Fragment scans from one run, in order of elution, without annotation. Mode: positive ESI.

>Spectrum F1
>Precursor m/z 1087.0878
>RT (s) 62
1. 924.016; 6.0
2. 923.007; 28.1
3. 922.008; 100.0
4. 167.081; 4.1
5. 166.075; 21.6
6. 120.066; 8.4

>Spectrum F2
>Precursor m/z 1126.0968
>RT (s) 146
1. 955.243; 8.7
2. 923.014; 9.4
3. 922.005; 17.4
4. 679.255; 9.0
5. 625.173; 8.3
6. 549.143; 11.2
7. 540.259; 7.7
8. 527.234; 7.8
9. 520.205; 8.2
10. 476.265; 7.7
11. 444.241; 10.4
12. 207.086; 15.3
13. 206.090; 29.8
14. 205.086; 100.0
15. 204.076; 7.7
16. 189.067; 8.0
17. 188.060; 85.4
18. 185.023; 7.7
19. 167.132; 10.6
20. 146.046; 18.7
21. 143.055; 8.3
22. 132.065; 10.7

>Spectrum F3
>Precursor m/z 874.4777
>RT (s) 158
1. 874.477; 100.0
2. 758.337; 21.8
3. 720.409; 47.0
4. 643.320; 15.7
5. 632.359; 20.2
6. 631.351; 24.7
7. 502.329; 18.1
8. 488.151; 18.1
9. 477.276; 22.6
10. 394.092; 17.3
11. 366.140; 17.6
12. 332.067; 17.8
13. 330.079; 16.8
14. 252.128; 15.2
15. 244.117; 15.5
16. 216.073; 30.7
17. 204.074; 25.5
18. 168.057; 16.5
19. 155.069; 20.2
20. 147.090; 17.6
21. 136.068; 17.3
22. 134.012; 15.7

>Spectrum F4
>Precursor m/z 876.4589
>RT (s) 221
1. 876.455; 100.0
2. 741.364; 18.4
3. 729.394; 9.0
4. 723.345; 9.1
5. 634.349; 14.1
6. 633.347; 22.7
7. 632.341; 51.2
8. 629.325; 15.4
9. 535.287; 16.4
10. 531.227; 8.9
11. 517.269; 10.7
12. 464.200; 11.5
13. 439.231; 11.9
14. 438.226; 18.6
15. 400.166; 17.1
16. 398.163; 13.1
17. 376.192; 11.7
18. 342.182; 10.6
19. 245.120; 10.9
20. 229.144; 20.2
21. 215.125; 11.0
22. 136.064; 9.4

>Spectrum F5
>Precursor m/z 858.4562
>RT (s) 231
1. 858.453; 17.0
2. 792.417; 18.2
3. 703.945; 18.1
4. 650.288; 16.8
5. 632.335; 18.2
6. 513.220; 19.3
7. 447.222; 14.9
8. 446.228; 48.1
9. 445.228; 100.0
10. 427.219; 20.7
11. 396.220; 47.8
12. 318.177; 16.5
13. 315.158; 21.2
14. 297.147; 37.4
15. 233.142; 19.8
16. 228.174; 14.7
17. 228.122; 22.8
18. 227.081; 17.7
19. 213.075; 16.6
20. 200.130; 15.6
21. 187.095; 27.6
22. 106.942; 15.6

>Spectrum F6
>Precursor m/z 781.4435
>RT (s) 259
1. 781.445; 33.4
2. 763.445; 17.3
3. 554.297; 20.4
4. 553.292; 43.8
5. 535.284; 46.5
6. 525.303; 43.4
7. 507.289; 16.6
8. 501.301; 17.5
9. 496.310; 32.3
10. 478.257; 15.1
11. 439.293; 16.4
12. 411.226; 27.7
13. 383.189; 48.2
14. 326.164; 16.1
15. 268.158; 20.8
16. 245.106; 21.5
17. 241.109; 15.9
18. 230.149; 42.9
19. 229.144; 100.0
20. 213.077; 16.4
21. 183.141; 19.0
22. 130.087; 19.5

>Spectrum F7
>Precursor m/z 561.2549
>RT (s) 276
1. 430.162; 24.6
2. 429.154; 13.5
3. 411.144; 12.8
4. 410.113; 12.9
5. 401.159; 15.1
6. 362.192; 11.0
7. 318.170; 36.5
8. 314.139; 11.8
9. 302.144; 29.9
10. 301.196; 11.7
11. 301.152; 25.8
12. 287.142; 11.2
13. 233.160; 11.7
14. 233.124; 10.9
15. 187.076; 15.7
16. 185.121; 11.0
17. 166.074; 19.1
18. 159.078; 100.0
19. 134.987; 12.3
20. 132.064; 20.8
21. 129.088; 14.6
22. 103.033; 11.5

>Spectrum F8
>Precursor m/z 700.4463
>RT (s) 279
1. 700.445; 96.0
2. 660.353; 37.8
3. 587.364; 70.1
4. 586.359; 91.5
5. 557.382; 36.2
6. 553.382; 36.7
7. 535.360; 71.8
8. 534.365; 70.1
9. 529.295; 38.4
10. 489.391; 36.7
11. 460.225; 37.8
12. 421.279; 75.7
13. 408.175; 36.2
14. 387.741; 40.1
15. 331.048; 38.4
16. 263.123; 39.5
17. 250.096; 35.0
18. 213.152; 70.6
19. 211.133; 100.0
20. 183.137; 81.3
21. 129.087; 57.6
22. 98.043; 43.5

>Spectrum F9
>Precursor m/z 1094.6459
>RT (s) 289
1. 1094.637; 100.0
2. 1077.659; 16.9
3. 1073.740; 18.4
4. 867.506; 18.9
5. 866.511; 31.2
6. 784.764; 12.8
7. 696.800; 12.8
8. 666.412; 15.2
9. 657.355; 18.4
10. 656.356; 14.1
11. 497.310; 14.8
12. 496.311; 52.5
13. 457.281; 13.1
14. 439.280; 40.7
15. 438.265; 16.3
16. 278.746; 12.6
17. 229.145; 31.2
18. 199.058; 12.4
19. 183.081; 15.0
20. 159.081; 13.7
21. 158.015; 12.8
22. 130.055; 13.7

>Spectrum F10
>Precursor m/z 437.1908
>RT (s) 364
1. 437.188; 100.0
2. 435.287; 9.6
3. 432.839; 8.4
4. 354.935; 9.2
5. 337.200; 8.2
6. 337.098; 30.8
7. 332.098; 11.1
8. 326.186; 12.4
9. 304.115; 9.2
10. 303.924; 11.5
11. 303.114; 7.5
12. 257.960; 9.6
13. 247.040; 12.0
14. 245.066; 10.9
15. 227.096; 22.2
16. 206.012; 9.0
17. 176.054; 9.9
18. 164.917; 9.6
19. 123.024; 11.1
20. 121.078; 14.1
21. 104.089; 9.9
22. 78.999; 10.5

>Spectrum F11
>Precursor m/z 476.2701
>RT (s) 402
1. 434.233; 39.2
2. 433.228; 100.0
3. 416.368; 12.5
4. 415.219; 23.8
5. 353.259; 24.5
6. 335.238; 12.3
7. 314.269; 23.6
8. 313.334; 13.0
9. 313.267; 65.1
10. 299.036; 13.7
11. 265.265; 13.5
12. 264.255; 14.7
13. 261.127; 12.7
14. 246.980; 12.3
15. 201.057; 12.7
16. 195.998; 15.4
17. 194.989; 17.6
18. 176.977; 13.9
19. 138.959; 12.0
20. 111.098; 15.1
21. 95.068; 13.9
22. 86.077; 14.2

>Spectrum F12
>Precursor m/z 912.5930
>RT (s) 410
1. 590.224; 7.9
2. 581.125; 8.4
3. 545.344; 27.7
4. 544.335; 37.4
5. 522.357; 11.8
6. 519.321; 34.5
7. 518.388; 8.2
8. 518.317; 100.0
9. 486.263; 7.6
10. 485.256; 13.3
11. 463.219; 8.5
12. 462.297; 22.1
13. 460.242; 12.0
14. 459.241; 15.4
15. 344.146; 9.4
16. 339.214; 8.1
17. 301.831; 8.7
18. 249.157; 8.4
19. 198.005; 9.0
20. 146.989; 9.4
21. 120.965; 8.7
22. 104.090; 9.9

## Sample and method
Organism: Homo sapiens
Instrument: maXis
Study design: Cross-sectional and some longitudinal sputum samples from adult patients were profiled by untargeted LC-MS/MS to relate sputum metabolome to disease severity and microbiome. Samples were extracted with ethyl acetate/methanol and with ethanol.
Material: sputum
Method: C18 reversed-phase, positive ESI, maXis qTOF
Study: Cross Sectional CF Sputum Samples
